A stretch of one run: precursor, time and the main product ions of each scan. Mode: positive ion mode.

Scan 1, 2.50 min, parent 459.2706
mz,intensity
263.143,100
360.191,73
239.088,21
264.141,20
195.117,19
157.093,18
169.141,18
229.156,17
197.127,15
361.191,14
240.095,12
307.144,11
337.156,11
185.067,9

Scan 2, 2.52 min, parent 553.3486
mz,intensity
229.157,100
212.105,42
325.188,22
309.145,21
440.250,16
230.161,11
183.150,11
184.111,11
211.146,10
195.078,10
326.177,9
343.202,8
167.082,7
267.136,7

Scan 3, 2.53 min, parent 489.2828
mz,intensity
233.129,100
211.145,75
183.150,53
261.125,49
136.075,32
279.135,19
263.143,13
116.073,13
262.128,9
70.067,8
376.178,8
234.127,7
280.138,7
212.147,6

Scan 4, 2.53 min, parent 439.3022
mz,intensity
229.157,100
326.209,95
211.145,87
183.149,63
116.070,14
70.065,13
212.150,12
230.156,11
86.097,10
195.111,10
327.205,9
421.242,6
184.156,6
138.071,6

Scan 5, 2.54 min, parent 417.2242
mz,intensity
155.083,100
127.089,69
120.082,26
116.077,17
229.157,12
239.111,11
156.082,11
263.136,10
70.068,10
241.091,9
274.145,9
289.006,9
342.101,9
346.157,9

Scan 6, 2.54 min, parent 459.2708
mz,intensity
263.140,100
360.193,65
169.134,58
197.129,24
361.194,23
264.145,12
70.066,10
195.114,9
98.059,9
215.133,6
348.186,6
245.131,5
344.144,4
165.095,4

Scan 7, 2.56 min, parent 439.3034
mz,intensity
229.156,100
326.210,58
183.152,29
211.146,23
70.067,9
327.210,8
230.162,7
98.060,5
86.097,5
212.145,3

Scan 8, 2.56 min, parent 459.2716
mz,intensity
263.142,100
360.194,56
169.136,33
197.130,23
361.194,15
170.137,14
264.146,11
70.068,10
195.115,9
245.124,6
348.193,5
147.074,5
196.118,4
126.055,4

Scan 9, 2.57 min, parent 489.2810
mz,intensity
245.132,100
246.129,18
233.137,16
217.136,16
120.085,14
183.147,13
229.152,13
261.130,13
358.299,11
344.169,10
154.075,8
170.054,8
70.068,8
215.089,8

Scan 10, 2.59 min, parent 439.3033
mz,intensity
229.158,100
326.211,91
183.152,34
211.147,30
230.158,14
86.096,12
327.214,12
70.067,10
195.112,7
116.073,5
98.061,5
212.149,5
167.156,4
126.058,4

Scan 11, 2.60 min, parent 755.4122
mz,intensity
229.157,100
440.249,65
212.103,58
230.158,18
441.253,17
184.111,16
213.108,10
413.201,9
316.155,8
343.197,8
527.246,7
309.151,7
442.265,5
300.122,5

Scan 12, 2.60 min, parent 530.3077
mz,intensity
229.157,100
127.090,22
383.233,19
217.136,18
155.085,13
245.132,10
120.086,8
240.088,7
147.113,7
199.075,7
286.170,7
310.213,7
130.065,6
302.196,6

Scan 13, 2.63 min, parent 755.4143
mz,intensity
440.251,100
212.106,99
229.157,87
441.256,21
184.112,17
343.193,11
230.162,11
309.154,9
510.219,9
167.083,9
413.203,9
213.108,8
316.155,8
86.096,8

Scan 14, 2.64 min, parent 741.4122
mz,intensity
230.117,100
484.292,37
252.135,35
365.222,35
512.284,26
337.227,22
217.129,20
155.084,20
183.148,19
120.084,16
285.195,16
485.298,15
366.211,15
240.168,14

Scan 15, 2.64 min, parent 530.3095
mz,intensity
229.156,100
286.173,27
155.081,23
284.144,20
252.136,18
393.206,15
120.080,14
127.092,14
159.058,12
102.059,12
217.132,11
230.158,11
382.162,11
244.174,11

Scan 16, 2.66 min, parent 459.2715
mz,intensity
263.141,100
360.192,65
169.134,30
70.067,19
264.138,16
361.194,16
197.132,15
126.052,14
239.091,11
217.139,8
195.120,8
166.086,7
364.222,6
251.135,6

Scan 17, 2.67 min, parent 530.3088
mz,intensity
229.157,100
155.085,33
230.160,17
127.087,12
217.134,12
383.222,11
371.214,10
183.151,10
286.174,10
156.082,9
287.171,9
284.147,9
302.149,9
399.210,9

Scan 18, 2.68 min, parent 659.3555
mz,intensity
344.182,100
169.100,43
345.188,17
227.110,13
218.135,12
245.135,10
659.352,10
376.212,9
298.145,9
491.254,8
229.128,8
211.141,7
393.181,7
199.109,7

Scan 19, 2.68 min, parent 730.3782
mz,intensity
244.168,100
217.137,34
226.156,23
340.136,16
245.162,14
488.279,12
147.115,8
218.134,8
167.086,7
391.230,6
459.201,6
129.102,4
215.096,4
243.079,4

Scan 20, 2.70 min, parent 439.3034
mz,intensity
211.146,100
183.151,96
229.156,22
326.208,18
212.149,16
116.072,16
184.153,11
86.097,11
70.064,8
324.228,7
230.160,3

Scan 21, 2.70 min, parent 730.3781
mz,intensity
244.168,100
488.284,17
340.132,17
217.138,14
245.164,9
226.157,9
147.114,8
391.232,7
489.294,5
167.083,5
218.141,4
70.065,4
341.133,4
229.163,4

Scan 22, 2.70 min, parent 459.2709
mz,intensity
263.140,100
360.198,56
169.136,42
197.132,30
361.193,28
264.144,19
70.066,17
195.112,10
364.222,9
166.087,8
390.027,8
126.059,8
251.131,7
170.139,7

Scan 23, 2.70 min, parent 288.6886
mz,intensity
110.072,100
223.160,32
178.137,26
116.072,23
224.154,12
70.065,11
144.097,7
192.148,7
206.114,7
223.058,7
111.076,6
102.097,6
243.149,6
138.064,6

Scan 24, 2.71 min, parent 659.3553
mz,intensity
344.182,100
227.104,35
169.098,27
141.105,15
491.251,14
199.113,11
229.122,11
345.191,10
217.133,7
316.157,7
230.122,6
492.246,5
245.130,5
298.160,5

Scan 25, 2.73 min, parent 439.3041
mz,intensity
183.151,100
211.146,100
229.158,39
326.210,25
86.098,18
98.061,16
184.154,13
212.148,13
116.073,10
70.065,8
324.227,7
230.161,6
126.056,4
213.156,4

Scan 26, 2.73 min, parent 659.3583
mz,intensity
344.183,100
227.103,34
169.098,24
345.184,17
491.250,11
229.118,10
199.109,9
316.166,8
141.106,7
120.082,7
245.125,7
298.155,6
247.131,6
217.135,6

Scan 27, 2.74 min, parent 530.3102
mz,intensity
229.156,100
155.084,27
383.227,21
230.156,17
286.181,15
217.135,12
127.089,10
120.083,8
245.130,6
284.137,6
384.228,5
399.202,4
183.154,4
438.193,4

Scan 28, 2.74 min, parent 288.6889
mz,intensity
110.074,100
223.157,56
178.136,34
251.151,19
93.046,15
206.121,13
179.134,11
116.074,9
181.108,8
153.141,7
150.080,7
274.197,7
233.142,6
166.059,6

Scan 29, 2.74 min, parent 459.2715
mz,intensity
263.139,100
360.198,62
264.148,28
169.136,21
244.174,14
195.110,13
170.137,12
219.087,11
70.068,9
131.991,9
239.087,9
215.086,8
197.132,8
227.141,7

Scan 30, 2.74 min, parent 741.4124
mz,intensity
230.115,100
484.289,60
512.286,58
183.148,48
155.084,43
365.223,43
337.224,34
252.134,22
217.135,20
240.167,19
513.289,19
497.261,15
594.319,14
245.125,13

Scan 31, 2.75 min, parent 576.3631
mz,intensity
223.157,100
251.151,92
183.151,89
211.146,85
110.072,64
212.152,32
326.211,27
138.064,22
439.293,19
116.074,14
141.091,14
178.135,14
574.269,13
252.155,13

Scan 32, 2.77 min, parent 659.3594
mz,intensity
344.183,100
227.105,43
169.099,31
141.104,22
199.109,20
491.250,14
345.186,12
229.122,10
120.083,9
316.170,8
245.128,7
247.129,6
217.135,5
588.302,5

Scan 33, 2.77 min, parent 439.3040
mz,intensity
183.150,100
211.146,96
229.157,64
326.209,36
116.076,17
215.145,10
86.097,9
327.215,9
324.229,9
98.061,8
230.166,8
197.167,7
70.066,7
184.149,7

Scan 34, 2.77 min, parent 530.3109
mz,intensity
229.156,100
155.084,18
286.181,15
217.130,15
383.230,13
120.082,13
302.149,12
230.157,9
245.126,6
183.118,5
284.140,5
287.196,4
372.204,4
274.152,3

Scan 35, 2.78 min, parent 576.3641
mz,intensity
223.158,100
211.144,97
183.148,83
251.153,69
326.214,52
178.138,31
461.279,22
110.070,20
439.299,18
252.152,17
229.163,16
308.665,14
364.137,14
512.282,12

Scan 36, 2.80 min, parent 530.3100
mz,intensity
229.157,100
155.083,25
286.181,24
127.090,20
383.224,16
217.131,13
230.157,10
120.081,7
284.138,7
269.151,5
246.135,5
302.158,4
156.081,4
183.146,4

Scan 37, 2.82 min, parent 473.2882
mz,intensity
229.158,100
217.136,52
327.684,15
250.176,13
388.090,12
393.155,11
203.024,11
187.092,11
282.106,11
120.087,10
410.247,10
310.167,9
129.100,9
324.140,9

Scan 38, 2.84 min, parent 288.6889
mz,intensity
110.074,100
223.157,57
178.134,57
116.071,32
251.150,16
93.046,15
95.064,11
70.066,10
123.060,9
181.108,9
179.136,9
206.131,8
224.154,8
107.058,7

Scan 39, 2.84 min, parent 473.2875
mz,intensity
229.155,100
217.137,29
230.158,25
271.113,12
401.745,12
183.151,11
215.133,10
225.109,9
380.171,9
314.233,9
70.068,8
116.070,8
441.214,8
240.098,8

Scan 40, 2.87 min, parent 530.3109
mz,intensity
229.156,100
155.083,31
127.089,18
230.159,10
302.151,5
217.137,5
284.140,5
120.081,5
383.229,4
183.150,3
274.158,3

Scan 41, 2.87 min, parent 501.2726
mz,intensity
230.116,100
183.148,55
337.226,43
261.123,32
155.084,31
213.087,31
231.114,22
217.135,22
233.129,21
229.099,20
240.165,17
184.079,17
245.130,17
329.190,16

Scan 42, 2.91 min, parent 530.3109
mz,intensity
229.157,100
155.083,28
127.090,17
230.159,10
302.151,6
284.143,5
274.155,4
183.151,4
120.084,3
156.086,3

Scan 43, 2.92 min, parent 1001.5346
mz,intensity
365.220,100
230.118,83
337.222,54
594.335,47
183.150,45
252.134,36
240.174,27
338.227,25
120.087,21
261.130,20
233.134,18
366.226,16
595.323,16
217.129,15

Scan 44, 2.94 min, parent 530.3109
mz,intensity
229.158,100
155.083,33
127.088,23
230.158,15
284.138,9
183.151,5
156.085,5
302.154,4
120.084,4
217.135,4
274.161,4

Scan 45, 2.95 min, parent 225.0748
mz,intensity
179.064,100
207.058,28
197.075,22
152.050,17
181.069,11
180.063,9
135.033,8
146.063,7
190.993,7
170.054,6
208.064,6
209.063,6
125.040,6
178.033,5

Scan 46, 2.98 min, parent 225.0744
mz,intensity
179.063,100
207.058,43
180.067,23
198.073,12
208.062,10
153.052,9
197.067,8
181.074,7
169.091,6
86.098,6
171.056,5
125.040,5
216.979,5
170.065,3

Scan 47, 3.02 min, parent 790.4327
mz,intensity
383.230,100
229.156,94
155.083,25
233.128,22
384.234,20
286.178,18
136.078,15
261.128,14
530.300,12
627.356,11
408.198,10
390.185,9
562.259,8
252.137,7

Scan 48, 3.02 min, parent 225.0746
mz,intensity
179.061,100
207.057,32
180.064,20
153.047,16
181.075,15
171.058,9
101.949,7
208.056,6
146.055,5
170.054,5
143.051,5
152.055,5
163.967,5
197.065,4

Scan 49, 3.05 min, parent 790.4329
mz,intensity
383.230,100
229.156,62
286.181,22
233.129,21
261.120,18
384.234,15
530.303,12
337.224,9
390.179,8
362.182,8
230.163,7
217.135,7
136.078,7
270.151,7

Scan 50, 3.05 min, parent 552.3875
mz,intensity
229.156,100
183.151,25
211.146,22
324.223,11
184.157,10
212.146,10
421.294,6
230.160,6
70.065,5
255.161,5
86.098,4
98.058,4
132.108,4
415.181,4

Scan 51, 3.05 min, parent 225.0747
mz,intensity
179.060,100
207.057,55
180.064,39
152.051,33
153.043,18
197.075,14
208.062,11
169.099,9
154.065,8
181.067,8
81.070,8
178.825,7
170.061,7
102.039,7

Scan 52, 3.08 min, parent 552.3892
mz,intensity
229.158,100
211.145,64
183.151,53
324.232,17
184.152,14
439.293,10
421.274,8
230.155,8
231.155,8
212.152,7
155.151,6
337.221,5
240.157,5
342.253,4

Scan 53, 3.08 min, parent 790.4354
mz,intensity
383.231,100
229.156,69
384.232,41
261.128,31
530.288,29
286.176,29
230.160,24
233.128,24
155.080,22
217.136,18
120.081,15
627.355,15
245.131,12
408.185,10

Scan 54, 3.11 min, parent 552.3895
mz,intensity
229.158,100
183.148,51
211.147,50
324.230,22
230.158,13
306.223,10
421.266,9
342.242,9
86.098,9
255.172,8
307.211,6
532.238,6
252.136,6
70.065,6

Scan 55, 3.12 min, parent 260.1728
mz,intensity
175.063,100
159.068,28
147.066,17
146.058,14
94.082,13
172.069,12
173.093,10
176.078,10
133.062,10
186.065,9
148.073,8
215.133,8
160.078,8
167.075,8

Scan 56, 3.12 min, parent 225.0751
mz,intensity
179.062,100
207.060,41
180.067,11
181.079,9
197.077,8
170.063,7
152.046,4
182.076,4
208.053,3

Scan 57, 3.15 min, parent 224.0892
mz,intensity
179.061,100
207.057,58
180.067,37
152.052,24
197.076,15
208.062,12
181.074,11
171.061,9
153.047,6
128.052,6
178.025,4
101.949,4
172.063,4
206.032,4

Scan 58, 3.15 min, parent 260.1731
mz,intensity
175.066,100
159.069,24
176.074,16
172.080,15
146.063,15
186.083,13
184.071,13
188.075,13
147.069,13
145.048,11
129.056,11
258.150,11
200.112,11
183.069,10

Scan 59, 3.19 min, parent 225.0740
mz,intensity
179.061,100
207.054,33
170.062,16
180.059,13
178.029,8
171.053,7
152.047,7
172.054,6
200.950,6
128.052,6
117.994,5
209.062,5
208.057,4

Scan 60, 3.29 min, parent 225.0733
mz,intensity
179.062,100
207.058,63
178.032,21
208.065,13
180.071,11
126.047,7
129.042,6
152.055,6
149.028,5
159.066,5
197.056,5
130.050,4
150.096,4

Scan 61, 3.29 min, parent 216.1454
mz,intensity
159.068,100
172.079,17
153.070,11
211.790,10
160.072,10
158.055,9
104.071,8
207.012,8

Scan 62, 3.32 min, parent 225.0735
mz,intensity
179.061,100
207.056,24
152.047,8
180.063,7
172.080,6
129.049,5
198.075,5
208.056,5
170.062,4
153.053,4
211.095,4

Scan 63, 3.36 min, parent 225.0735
mz,intensity
179.062,100
207.056,37
170.061,17
152.048,16
180.063,12
208.062,8
197.080,7
198.068,7
146.063,6
154.050,4
78.034,3
184.075,3

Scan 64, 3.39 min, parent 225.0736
mz,intensity
179.060,100
180.063,35
207.054,30
197.071,12
152.049,8
171.055,8
170.057,6
208.062,6
154.065,5
153.047,4
176.065,4
223.029,4

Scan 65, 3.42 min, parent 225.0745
mz,intensity
179.061,100
207.056,30
180.065,15
208.059,12
152.051,11
153.046,6
197.073,5
170.066,3

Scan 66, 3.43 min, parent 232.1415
mz,intensity
159.069,100
186.088,52
172.080,41
151.034,30
175.065,27
158.062,22
120.045,19
160.064,18
161.074,13
146.091,12
163.053,11
131.070,11
81.070,10
162.062,6

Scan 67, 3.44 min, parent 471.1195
mz,intensity
247.051,100
248.054,14
253.046,12
207.058,10
240.176,4
265.064,4
232.125,4
244.175,3
181.073,3
372.135,3

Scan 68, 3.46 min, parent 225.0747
mz,intensity
179.062,100
207.058,29
180.065,12
208.058,7
152.050,6
153.045,6
197.072,6
170.062,4

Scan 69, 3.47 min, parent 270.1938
mz,intensity
184.077,100
159.070,64
145.048,46
168.084,40
129.071,28
154.065,26
202.089,25
198.122,24
172.074,23
162.054,20
201.112,20
248.124,20
158.063,18
186.086,17

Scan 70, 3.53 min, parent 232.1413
mz,intensity
175.063,100
146.063,33
188.073,21
147.069,14
176.068,12
148.069,11
159.066,11
230.145,8
133.062,7
202.162,7
172.079,6

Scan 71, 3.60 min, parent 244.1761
mz,intensity
159.070,100
172.077,77
242.156,48
175.064,32
184.079,24
203.087,18
170.004,17
186.084,16
185.075,16
133.055,12
146.059,11

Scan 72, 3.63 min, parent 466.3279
mz,intensity
337.253,100
412.280,95
319.240,41
227.151,31
413.285,24
199.143,22
158.081,22
209.136,21
213.169,20
197.132,15
241.170,15
225.162,15
320.248,14
171.119,13

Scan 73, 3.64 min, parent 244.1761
mz,intensity
159.071,100
172.077,26
185.083,22
174.058,14
184.075,13
175.062,12
173.088,11
186.091,11
130.065,10
146.060,9
169.091,8
242.163,8
147.091,7
160.070,7

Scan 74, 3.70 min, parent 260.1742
mz,intensity
175.064,100
159.069,67
188.070,25
162.058,19
147.069,18
186.091,18
172.081,15
176.071,15
160.074,15
158.064,12
146.063,10
258.150,8
189.073,8
148.072,7

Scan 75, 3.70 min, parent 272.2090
mz,intensity
159.069,100
184.078,88
270.188,78
185.085,70
172.078,61
173.079,15
198.098,12
162.060,11
145.055,9
160.076,8
110.970,8
227.141,8
202.108,7
130.065,7

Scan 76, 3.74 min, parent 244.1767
mz,intensity
159.070,100
172.077,47
242.155,39
184.076,21
158.055,13
185.085,12
160.074,11
186.100,9
175.066,8
173.085,7
118.066,6
146.055,6
168.090,5
177.040,5

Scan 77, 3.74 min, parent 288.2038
mz,intensity
286.180,100
159.069,51
270.186,46
175.066,32
172.082,30
271.186,23
198.093,19
184.075,16
188.073,15
196.073,12
130.058,11
149.091,11
173.076,11
185.084,11

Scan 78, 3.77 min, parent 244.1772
mz,intensity
159.069,100
172.077,21
173.078,19
184.076,17
160.072,14
186.086,10
175.060,9
185.082,8
161.074,6
145.048,6
242.153,5
168.079,5
187.091,5
198.096,5

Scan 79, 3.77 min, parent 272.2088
mz,intensity
159.070,100
270.187,81
184.076,70
172.076,46
185.083,34
160.071,18
175.068,17
145.058,14
146.055,12
162.062,11
154.066,10
173.086,10
198.096,8
174.084,7

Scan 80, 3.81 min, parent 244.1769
mz,intensity
159.069,100
172.075,26
175.063,20
130.065,14
184.077,12
173.087,11
185.083,11
242.154,7
160.074,6
186.087,6
156.082,5
189.077,4
132.050,4
146.055,4

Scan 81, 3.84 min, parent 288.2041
mz,intensity
270.187,100
159.069,44
271.190,21
184.077,21
172.077,16
286.181,14
175.067,10
158.064,9
198.097,7
160.072,7
173.081,7
146.062,6
147.068,4
188.067,4

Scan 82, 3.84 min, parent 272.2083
mz,intensity
159.068,100
270.186,86
184.077,50
172.076,36
185.085,35
173.081,23
160.070,18
186.087,17
175.062,15
168.081,12
198.099,9
183.069,8
131.070,5
199.099,5

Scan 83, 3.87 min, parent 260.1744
mz,intensity
175.064,100
159.069,82
186.089,38
172.076,32
162.057,31
147.068,24
188.071,22
158.061,19
176.069,19
160.073,17
146.060,16
198.095,16
258.151,14
184.076,11

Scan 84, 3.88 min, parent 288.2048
mz,intensity
286.180,100
159.069,76
270.185,75
175.063,71
271.186,43
188.075,32
172.071,30
198.090,28
184.067,21
268.168,21
162.056,17
158.062,16
185.089,15
212.105,14

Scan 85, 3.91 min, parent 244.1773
mz,intensity
159.068,100
242.156,55
172.078,30
184.075,30
185.083,26
175.066,11
160.074,10
173.086,8
156.081,7
186.078,6
158.061,6
168.081,6
130.067,4
200.101,3

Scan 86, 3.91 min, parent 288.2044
mz,intensity
286.183,100
159.068,73
175.059,50
186.086,35
185.084,35
184.079,29
188.073,22
162.062,21
174.059,21
198.093,21
183.066,21
176.069,17
160.071,16
172.073,16

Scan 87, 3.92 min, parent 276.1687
mz,intensity
274.183,100
175.063,60
188.070,24
173.084,19
276.165,14
145.048,13
146.063,12
162.046,10
273.223,9
176.074,9
159.072,8
186.091,8
177.073,8
171.069,7

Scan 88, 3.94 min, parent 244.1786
mz,intensity
159.070,100
172.076,34
184.078,17
160.073,16
173.083,11
242.156,10
185.081,8
186.086,4

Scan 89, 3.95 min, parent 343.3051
mz,intensity
240.234,100
241.238,25
183.178,10
242.243,7
244.174,6
182.113,6
265.164,6
123.116,5
141.045,5
110.977,5
67.034,4
99.118,4
202.099,4
262.059,3

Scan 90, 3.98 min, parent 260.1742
mz,intensity
175.065,100
159.071,38
147.069,21
186.089,20
188.073,15
176.069,15
146.061,15
172.079,13
162.057,11
189.077,7
158.063,7
160.071,4
173.085,3
174.057,3

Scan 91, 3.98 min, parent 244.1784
mz,intensity
159.070,100
172.076,32
160.075,15
186.054,14
130.067,7
173.082,6
242.154,5
120.047,5
158.065,3
175.071,3
187.063,3
184.076,3

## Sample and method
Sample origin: Pseudomonas aeruginosa
MS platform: microTOF LC
Study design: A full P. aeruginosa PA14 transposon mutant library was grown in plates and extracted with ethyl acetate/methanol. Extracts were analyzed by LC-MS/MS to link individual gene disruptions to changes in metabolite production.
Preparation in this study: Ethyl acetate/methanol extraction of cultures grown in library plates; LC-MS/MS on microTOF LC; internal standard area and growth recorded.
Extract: ethyl acetate/methanol
Strain: PA14
Genotype: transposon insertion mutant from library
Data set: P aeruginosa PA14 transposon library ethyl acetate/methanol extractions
